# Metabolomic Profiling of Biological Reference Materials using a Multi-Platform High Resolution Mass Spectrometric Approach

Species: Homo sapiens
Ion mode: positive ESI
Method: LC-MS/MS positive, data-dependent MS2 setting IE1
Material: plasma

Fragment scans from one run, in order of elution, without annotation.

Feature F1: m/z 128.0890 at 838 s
```text
59.0314(5)
61.0106(4)
62.9899(12)
70.0651(2)
75.0261(6)
77.0417(100)
79.0211(5)
81.0003(16)
82.0652(2)
87.0625(2)
93.0367(40)
95.0160(1)
95.0522(3)
96.9949(8)
100.0577(3)
105.0730(100)
109.0317(2)
111.0474(2)
111.0916(5)
121.0681(4)
123.0836(3)
128.0891(8)
```

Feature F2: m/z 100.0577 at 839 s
```text
55.0545(2)
58.0655(1)
59.0314(14)
59.0494(2)
61.0107(13)
62.9899(7)
72.0809(1)
75.0261(13)
77.0054(3)
77.0417(100)
79.0210(21)
81.0003(8)
83.0856(1)
88.0041(1)
89.0019(2)
93.0366(41)
95.0159(6)
95.0521(2)
96.9953(4)
97.0096(2)
98.0073(2)
100.0577(20)
```

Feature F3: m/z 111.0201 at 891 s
```text
57.9348(3)
87.0042(3)
88.0042(63)
92.0810(5)
97.0095(100)
100.0830(3)
106.0147(20)
109.0277(7)
```

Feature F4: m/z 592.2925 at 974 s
```text
86.0966(5)
96.0094(2)
104.1069(50)
184.0733(100)
384.7487(2)
574.2811(5)
592.2924(22)
```

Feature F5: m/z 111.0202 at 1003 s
```text
55.9551(1)
57.9351(4)
59.0830(1)
70.0653(4)
78.9987(4)
88.0042(81)
97.0095(100)
102.9567(1)
104.0175(3)
106.0148(10)
109.0281(8)
```

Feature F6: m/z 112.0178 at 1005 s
```text
59.9309(3)
69.0935(3)
73.0189(3)
88.0039(5)
89.0018(53)
97.0097(5)
98.0072(100)
107.0124(12)
```

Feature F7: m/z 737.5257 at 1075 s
```text
86.0967(3)
104.1071(2)
124.9995(2)
184.0734(100)
185.0768(1)
353.2302(2)
554.4702(14)
```

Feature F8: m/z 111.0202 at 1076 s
```text
57.9350(4)
61.9261(2)
70.0653(7)
83.0603(3)
84.0807(2)
88.0042(65)
94.0656(3)
97.0095(100)
106.0147(17)
```

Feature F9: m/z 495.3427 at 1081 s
```text
63.8928(4)
86.0962(7)
90.9767(23)
104.9296(5)
165.1680(5)
184.0732(32)
220.9357(6)
288.9202(9)
290.9228(7)
438.2031(7)
495.3427(100)
```

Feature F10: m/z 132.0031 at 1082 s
```text
57.9350(1)
62.9292(7)
72.9371(10)
78.9986(5)
79.9961(3)
84.0808(1)
86.0965(1)
88.0042(96)
88.0755(1)
89.0019(59)
90.9031(5)
90.9476(6)
97.0095(100)
98.0072(66)
99.0032(11)
100.0143(4)
100.0241(3)
106.0148(8)
107.0124(6)
108.9580(1)
109.0193(1)
109.0275(7)
110.0253(6)
111.0202(3)
112.0178(1)
113.9637(7)
115.9640(27)
116.9720(8)
117.9594(15)
118.0332(5)
118.9673(5)
119.0305(2)
121.9661(6)
122.0192(22)
```

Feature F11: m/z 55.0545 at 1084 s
```text
51.0232(1)
53.0025(20)
53.0389(39)
55.0545(100)
```

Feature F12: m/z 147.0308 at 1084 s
```text
55.9347(2)
64.9274(8)
88.9684(2)
97.0075(3)
105.9536(2)
122.0193(5)
123.9643(49)
124.0149(100)
128.9507(8)
142.0255(16)
147.0309(5)
```
